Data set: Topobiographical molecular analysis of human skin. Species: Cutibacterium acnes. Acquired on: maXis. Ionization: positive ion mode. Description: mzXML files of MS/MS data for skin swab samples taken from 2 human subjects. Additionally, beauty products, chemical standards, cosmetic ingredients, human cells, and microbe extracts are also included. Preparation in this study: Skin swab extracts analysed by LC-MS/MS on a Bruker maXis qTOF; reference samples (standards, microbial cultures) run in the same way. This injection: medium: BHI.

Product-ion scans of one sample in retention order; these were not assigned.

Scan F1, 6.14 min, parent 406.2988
ms2:
- [95.050, 13]
- [103.052, 9]
- [119.054, 15]
- [120.052, 10]
- [123.047, 8]
- [136.073, 8]
- [165.056, 29]
- [166.062, 9]
- [270.276, 9]
- [322.904, 10]
- [347.126, 9]
- [360.291, 100]
- [361.298, 20]
- [362.368, 12]
- [370.841, 9]
- [373.077, 9]
- [398.302, 10]
- [406.294, 27]

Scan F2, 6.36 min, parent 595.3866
ms2:
- [142.064, 5]
- [170.090, 6]
- [199.103, 5]
- [230.116, 5]
- [276.958, 6]
- [278.164, 5]
- [300.088, 6]
- [303.152, 5]
- [335.315, 7]
- [341.829, 6]
- [419.100, 5]
- [439.977, 7]
- [493.798, 6]
- [509.273, 8]
- [514.021, 5]
- [538.046, 6]
- [550.336, 5]
- [595.384, 100]

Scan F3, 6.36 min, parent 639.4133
ms2:
- [105.947, 12]
- [129.106, 13]
- [139.071, 11]
- [287.155, 11]
- [306.868, 12]
- [375.216, 14]
- [375.255, 12]
- [392.150, 13]
- [475.948, 16]
- [511.063, 15]
- [540.808, 11]
- [554.305, 11]
- [562.855, 12]
- [567.313, 14]
- [574.141, 11]
- [603.525, 14]
- [615.245, 12]
- [639.413, 100]

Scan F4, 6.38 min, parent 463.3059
ms2:
- [192.889, 6]
- [204.016, 5]
- [222.911, 6]
- [269.178, 6]
- [273.825, 8]
- [337.197, 6]
- [387.039, 6]
- [387.156, 5]
- [388.210, 6]
- [395.272, 7]
- [406.493, 6]
- [409.027, 8]
- [413.346, 7]
- [416.227, 6]
- [432.040, 7]
- [447.089, 6]
- [461.304, 6]
- [463.307, 100]

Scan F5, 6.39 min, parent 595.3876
ms2:
- [209.055, 13]
- [215.085, 11]
- [249.095, 12]
- [261.041, 15]
- [263.134, 17]
- [286.808, 14]
- [293.107, 11]
- [295.092, 13]
- [310.162, 11]
- [312.893, 12]
- [347.162, 11]
- [350.894, 18]
- [388.221, 12]
- [436.168, 16]
- [454.886, 12]
- [477.720, 12]
- [593.841, 11]
- [595.387, 100]

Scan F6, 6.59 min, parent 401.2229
ms2:
- [109.106, 14]
- [116.025, 11]
- [227.097, 13]
- [246.141, 15]
- [250.913, 16]
- [255.864, 15]
- [281.180, 100]
- [281.741, 13]
- [284.264, 12]
- [299.192, 53]
- [300.202, 13]
- [301.091, 15]
- [317.200, 24]
- [321.265, 13]
- [326.211, 11]
- [342.860, 14]
- [355.216, 20]
- [399.314, 23]

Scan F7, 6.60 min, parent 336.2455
ms2:
- [95.086, 6]
- [112.031, 11]
- [112.117, 5]
- [131.003, 16]
- [149.014, 7]
- [191.108, 5]
- [223.053, 20]
- [224.137, 80]
- [225.142, 5]
- [281.182, 18]
- [282.189, 10]
- [299.196, 33]
- [299.261, 8]
- [306.133, 6]
- [317.198, 6]
- [321.315, 8]
- [334.277, 6]
- [336.246, 100]

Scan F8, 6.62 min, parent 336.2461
ms2:
- [112.030, 11]
- [112.993, 3]
- [131.002, 4]
- [223.051, 22]
- [224.050, 3]
- [224.138, 61]
- [224.741, 2]
- [226.132, 3]
- [242.154, 2]
- [271.192, 2]
- [281.181, 19]
- [282.182, 6]
- [282.777, 2]
- [299.191, 19]
- [299.262, 3]
- [317.197, 3]
- [334.236, 2]
- [336.246, 100]

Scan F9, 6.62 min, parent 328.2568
ms2:
- [95.037, 18]
- [104.036, 16]
- [105.040, 19]
- [115.027, 20]
- [207.075, 49]
- [208.075, 16]
- [209.070, 33]
- [216.148, 83]
- [217.150, 33]
- [263.190, 28]
- [265.202, 29]
- [266.210, 20]
- [283.208, 25]
- [299.272, 15]
- [300.222, 14]
- [301.226, 18]
- [320.245, 16]
- [328.255, 100]

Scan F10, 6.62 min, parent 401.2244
ms2:
- [179.989, 12]
- [217.126, 11]
- [236.034, 11]
- [281.181, 100]
- [282.181, 21]
- [284.056, 11]
- [299.190, 93]
- [300.194, 44]
- [317.204, 39]
- [318.203, 13]
- [325.208, 11]
- [327.205, 11]
- [336.201, 12]
- [337.204, 17]
- [340.228, 12]
- [355.220, 14]
- [373.229, 19]
- [401.226, 38]

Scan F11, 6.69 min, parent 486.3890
ms2:
- [207.073, 20]
- [209.070, 23]
- [216.148, 28]
- [281.186, 11]
- [318.342, 10]
- [327.238, 19]
- [328.256, 100]
- [328.758, 69]
- [329.254, 39]
- [329.757, 32]
- [336.252, 27]
- [357.250, 59]
- [358.255, 30]
- [359.254, 16]
- [375.268, 16]
- [406.264, 14]
- [431.293, 13]
- [486.385, 16]

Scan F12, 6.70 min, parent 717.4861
ms2:
- [281.180, 95]
- [282.183, 19]
- [299.192, 58]
- [300.195, 14]
- [317.203, 39]
- [318.208, 13]
- [355.221, 25]
- [356.234, 9]
- [373.226, 25]
- [374.230, 8]
- [401.225, 100]
- [402.228, 41]
- [403.232, 9]
- [419.236, 19]
- [420.239, 8]
- [597.445, 14]
- [671.481, 12]
- [672.482, 10]
